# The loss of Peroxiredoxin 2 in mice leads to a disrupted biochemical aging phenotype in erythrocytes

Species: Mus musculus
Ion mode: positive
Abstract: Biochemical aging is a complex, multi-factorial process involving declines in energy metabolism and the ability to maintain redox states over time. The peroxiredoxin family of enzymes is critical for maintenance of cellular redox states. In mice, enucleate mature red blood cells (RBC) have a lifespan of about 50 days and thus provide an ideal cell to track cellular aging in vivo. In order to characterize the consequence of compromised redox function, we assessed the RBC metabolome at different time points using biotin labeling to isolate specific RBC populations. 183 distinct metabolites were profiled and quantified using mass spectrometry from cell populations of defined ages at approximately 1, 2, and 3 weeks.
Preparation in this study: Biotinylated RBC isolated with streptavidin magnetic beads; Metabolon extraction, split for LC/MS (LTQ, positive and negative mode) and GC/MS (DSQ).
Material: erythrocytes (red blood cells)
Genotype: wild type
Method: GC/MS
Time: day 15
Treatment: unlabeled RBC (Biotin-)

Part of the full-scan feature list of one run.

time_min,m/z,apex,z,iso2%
14.72,203.2,1.7e6,1,-
14.72,275.3,1.7e6,1,3
14.72,144.1,1.6e6,-,-
14.72,217.2,1.3e6,-,-
14.72,157.2,1.2e6,-,-
14.72,94.1,1.2e6,-,-
14.72,111.1,1.2e6,-,-
14.72,134.2,1.2e6,-,-
14.72,201.2,1.1e6,-,-
14.72,233.3,1.1e6,-,-
14.72,443.4,1.1e6,1,8
14.72,122.2,1.1e6,-,-
14.72,92.1,1.1e6,-,-
14.72,246.3,1.0e6,-,-
14.72,301.3,9.5e5,-,-
14.72,193.2,9.3e5,-,-
14.72,137.2,9.3e5,-,-
14.72,174.2,8.4e5,-,-
14.72,259.3,8.1e5,-,-
14.72,367.2,8.1e5,-,-
14.72,177.2,8.0e5,-,-
14.72,162.2,8.0e5,-,-
14.72,191.2,7.9e5,-,-
14.72,136.2,7.4e5,-,-
14.72,274.3,7.1e5,-,-
14.72,256.3,7.0e5,1,-
14.72,187.2,6.7e5,-,-
14.72,68.1,6.5e5,-,-
14.72,340.4,5.1e5,-,-
14.72,325.5,4.8e5,-,-
14.72,209.2,4.7e5,-,-
14.72,241.3,4.4e5,-,-
14.72,202.3,4.2e5,-,-
14.72,141.3,4.1e5,-,-
14.72,190.3,3.8e5,-,-
14.72,302.4,3.7e5,-,-
14.72,253.4,3.4e5,-,-
14.72,313.3,3.3e5,-,-
14.72,311.1,3.2e5,-,-
14.72,90.0,3.1e5,-,-
